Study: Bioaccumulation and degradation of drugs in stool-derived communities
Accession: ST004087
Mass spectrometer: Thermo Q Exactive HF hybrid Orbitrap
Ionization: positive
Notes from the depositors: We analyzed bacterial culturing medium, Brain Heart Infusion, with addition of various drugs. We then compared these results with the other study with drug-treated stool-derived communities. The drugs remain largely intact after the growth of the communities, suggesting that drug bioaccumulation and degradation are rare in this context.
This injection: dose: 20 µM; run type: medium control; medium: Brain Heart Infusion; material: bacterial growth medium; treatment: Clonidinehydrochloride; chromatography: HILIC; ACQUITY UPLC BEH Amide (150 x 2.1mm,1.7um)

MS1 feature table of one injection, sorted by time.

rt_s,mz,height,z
33,344.228,3.5e5,-
34,128.514,4.6e6,-
34,117.006,4.0e6,-
34,217.977,3.4e6,-
34,134.956,1.6e6,-
34,199.144,1.3e6,-
34,398.265,6.5e5,-
34,190.119,3.7e5,-
34,147.007,3.9e6,-
34,175.983,2.4e6,-
34,324.876,1.8e6,-
34,112.076,1.8e6,-
34,259.165,7.8e5,-
34,185.074,5.3e5,-
34,365.903,3.3e6,-
35,178.090,4.3e6,-
35,252.123,3.8e6,1
35,157.026,3.8e6,-
35,221.973,3.2e6,-
35,319.186,3.0e6,-
35,212.092,2.0e6,-
35,97.040,2.0e6,-
35,223.968,1.3e6,-
35,402.890,4.4e6,-
35,165.501,2.5e6,-
35,145.986,4.6e6,-
35,63.007,2.6e6,-
35,161.027,2.4e6,-
35,65.994,2.2e6,-
35,183.995,1.6e6,-
35,182.081,1.2e6,-
35,64.239,9.5e5,-
36,143.990,1.6e6,-
36,62.990,3.7e6,-
36,373.007,2.6e6,-
36,274.184,1.5e6,-
36,83.022,1.3e6,-
37,255.963,2.5e6,-
37,81.004,2.4e6,-
37,246.931,2.1e6,-
37,297.963,1.3e6,-
37,83.017,1.9e6,-
37,145.489,1.4e6,-
38,257.963,4.0e6,-
38,158.063,2.0e6,-
38,306.046,9.1e5,-
38,62.019,4.0e6,-
38,146.060,2.5e6,-
38,115.050,2.2e6,-
38,139.087,1.5e6,-
39,194.154,1.8e6,-
39,162.077,2.8e6,-
39,160.097,2.1e6,-
39,273.181,2.0e6,-
39,292.103,1.3e6,-
40,168.102,1.8e6,-
40,174.113,8.0e5,-
40,186.076,2.0e6,-
40,204.123,2.0e6,-
40,259.165,1.8e6,-
40,220.976,1.5e6,-
40,225.123,1.5e6,-
40,154.086,4.1e6,-
40,305.171,3.4e6,-
40,339.137,3.2e6,-
40,196.957,3.0e6,-
40,217.977,2.7e6,-
40,104.071,1.7e6,-
40,324.876,1.3e6,-
41,336.167,1.2e6,-
41,176.951,1.0e6,-
41,117.006,2.8e6,-
41,149.071,2.5e6,-
41,108.045,1.5e6,-
41,147.007,1.4e6,-
41,301.118,1.2e6,-
41,236.095,7.4e5,-
42,138.091,3.1e6,-
42,229.155,1.8e6,-
42,188.092,1.7e6,-
42,204.087,1.0e6,-
42,233.096,7.8e5,-
42,228.142,7.5e5,-
42,384.347,7.5e5,-
42,361.048,6.5e5,-
42,97.040,5.8e5,-
42,301.176,4.9e5,-
42,221.968,1.4e6,-
42,547.280,5.3e5,-
42,241.082,9.6e5,-
42,111.020,8.6e5,-
42,81.031,6.1e5,-
42,328.223,5.3e5,-
43,207.186,2.0e6,-
43,208.097,1.2e6,-
43,108.001,7.4e5,-
43,103.956,4.0e5,-
43,259.129,3.9e5,-
43,74.097,4.2e6,-
43,199.975,1.1e6,-
